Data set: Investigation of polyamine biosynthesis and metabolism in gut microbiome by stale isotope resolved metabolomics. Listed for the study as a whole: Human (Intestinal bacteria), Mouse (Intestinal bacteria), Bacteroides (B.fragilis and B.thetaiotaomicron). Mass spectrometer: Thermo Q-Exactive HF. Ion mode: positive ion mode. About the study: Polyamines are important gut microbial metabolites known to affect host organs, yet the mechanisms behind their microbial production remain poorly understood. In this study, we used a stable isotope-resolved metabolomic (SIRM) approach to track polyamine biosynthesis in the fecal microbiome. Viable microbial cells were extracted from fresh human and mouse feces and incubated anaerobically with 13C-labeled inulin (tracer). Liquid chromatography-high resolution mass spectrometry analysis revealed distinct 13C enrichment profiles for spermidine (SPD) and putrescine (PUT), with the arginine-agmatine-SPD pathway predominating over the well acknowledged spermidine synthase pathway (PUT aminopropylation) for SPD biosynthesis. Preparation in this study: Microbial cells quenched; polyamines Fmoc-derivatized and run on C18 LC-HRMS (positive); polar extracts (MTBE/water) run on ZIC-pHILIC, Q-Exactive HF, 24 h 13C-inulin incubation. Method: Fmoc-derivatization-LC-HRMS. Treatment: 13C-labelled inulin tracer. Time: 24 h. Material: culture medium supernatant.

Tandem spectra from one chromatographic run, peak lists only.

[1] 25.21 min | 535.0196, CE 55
108.0978:75 124.9784:86 148.0884:93 169.0791:75 242.0865:98 254.1661:100 458.7543:90

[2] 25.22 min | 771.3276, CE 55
70.9548:81 133.8912:80 567.5963:98 728.3642:100

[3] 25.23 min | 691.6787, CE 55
65.0212:87 168.0495:87 257.2473:95 272.8438:93 415.4872:100

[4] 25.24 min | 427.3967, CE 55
55.4696:64 56.8405:67 59.1387:75 85.7516:88 113.9816:95 286.5897:88 326.5081:100 328.8871:90 337.6218:85

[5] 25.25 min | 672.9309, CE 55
50.9895:63 66.0137:92 185.9762:82 293.1619:100 298.0415:82

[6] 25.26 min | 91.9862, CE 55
53.9154:77 53.9301:71 55.9706:68 55.9984:70 56.9659:76 58.9715:77 59.0217:75 61.0491:83 63.9091:80 64.8947:84 69.9336:71 76.8929:100 84.0658:96 85.0450:87 86.0289:96 89.0731:96 90.0135:90

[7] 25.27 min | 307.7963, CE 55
51.2641:65 55.4919:68 64.1098:72 70.8460:82 74.1122:70 75.7881:82 102.6346:79 123.5878:81 269.3955:100

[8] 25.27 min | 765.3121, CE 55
85.9748:80 159.9800:93 192.9504:100 265.9991:93 492.2202:99

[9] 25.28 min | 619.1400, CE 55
73.5691:92 74.2050:90 165.9331:87 552.2788:100

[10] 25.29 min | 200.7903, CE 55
56.3736:87 140.6305:92 143.6560:100 162.4059:83

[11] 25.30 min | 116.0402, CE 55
50.8198:74 75.1949:94 89.2668:93 109.2160:100

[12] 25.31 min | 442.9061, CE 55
80.9997:89 116.9950:74 212.0306:75 253.2746:85 296.6975:81 403.8369:100 412.1945:81

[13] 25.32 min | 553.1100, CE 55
63.0922:81 66.0999:83 92.8651:88 154.0882:96 445.9406:100

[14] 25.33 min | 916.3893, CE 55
79.9318:94 117.9913:93 203.0548:96 480.1443:98 614.7871:100

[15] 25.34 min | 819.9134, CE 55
70.8843:63 109.9004:55 148.8493:68 273.0651:73 601.3657:77 612.2686:100 706.4510:72

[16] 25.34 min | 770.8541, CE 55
59.0034:69 282.0746:100 317.2104:92 326.9182:95 502.7810:87 710.3059:92 714.5716:96

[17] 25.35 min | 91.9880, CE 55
60.7263:88 66.6094:95 82.8520:100

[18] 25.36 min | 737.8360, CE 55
51.5076:86 59.3085:69 70.2286:77 72.8440:77 74.1291:73 92.6306:83 125.8593:100 135.4431:83 159.3025:80 427.7353:91

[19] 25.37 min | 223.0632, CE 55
55.3123:85 57.4910:87 59.2758:85 61.9620:100 62.0637:100 87.3603:99 100.7889:95 117.6590:98

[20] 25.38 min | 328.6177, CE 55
66.3992:75 75.0589:82 96.5267:71 102.7321:68 135.0229:100 291.8200:79

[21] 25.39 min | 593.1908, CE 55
74.0304:63 108.9148:67 131.8773:70 166.1456:77 272.7974:75 377.3659:80 521.9239:100 534.9433:74 551.5958:96

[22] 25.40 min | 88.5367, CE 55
54.8947:86 55.0621:82 56.9868:80 62.0496:89 84.1067:100

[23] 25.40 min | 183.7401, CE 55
62.9908:88 76.0432:85 79.0938:86 87.0553:100

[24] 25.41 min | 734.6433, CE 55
127.1234:78 177.0337:81 399.0322:92 613.7226:100

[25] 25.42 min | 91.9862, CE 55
56.6160:93 74.5066:100 75.4007:90

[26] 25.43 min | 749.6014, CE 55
54.4305:64 55.1237:80 55.7330:64 68.6103:79 90.6290:69 143.6274:81 586.9052:100

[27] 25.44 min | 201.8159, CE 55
53.3368:71 53.5113:69 57.5446:76 58.7126:82 61.5812:73 63.5814:78 110.4168:80 117.8688:94 173.7508:100

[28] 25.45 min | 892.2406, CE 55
91.9074:87 130.8894:95 187.8770:83 219.9594:100

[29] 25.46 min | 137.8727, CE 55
52.3007:76 55.4285:87 86.3125:85 94.3219:98 99.8787:86 113.3064:100 120.3307:82

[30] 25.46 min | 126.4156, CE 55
51.7928:84 76.4833:100 77.7357:100

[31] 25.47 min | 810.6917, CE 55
57.0283:79 92.1110:97 121.0450:97 483.8261:87 529.7616:100

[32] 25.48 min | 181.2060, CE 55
65.6169:84 76.4746:77 78.5833:83 95.1209:91 171.5820:83 173.8499:100

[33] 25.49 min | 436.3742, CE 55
61.9486:85 89.3683:75 143.3241:100 213.5488:82 231.1561:92 306.6284:94 311.7312:89

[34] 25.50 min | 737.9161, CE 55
212.9528:77 220.8093:86 284.0796:86 297.0215:100

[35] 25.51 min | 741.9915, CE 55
73.5135:87 81.4073:91 90.4376:97 96.3479:93 98.0632:84 139.3942:91 235.6768:100 352.2694:95 444.6312:93

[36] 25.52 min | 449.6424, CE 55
81.1375:84 93.2783:100 112.9607:99

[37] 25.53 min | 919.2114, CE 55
70.0814:71 121.9799:79 140.1193:75 172.8203:100 182.9549:95 278.0171:86 434.1079:83 491.5821:97 745.7444:96

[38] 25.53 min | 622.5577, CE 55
86.0953:100 91.4338:91 157.7967:94 211.0179:89 543.3699:95

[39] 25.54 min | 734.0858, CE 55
312.9237:74 623.5289:85 653.4562:100 667.5322:85

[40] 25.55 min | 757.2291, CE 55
72.0365:98 73.8008:87 80.4246:85 96.4158:96 100.5425:93 109.3126:98 122.5313:89 334.8979:100 417.4131:98
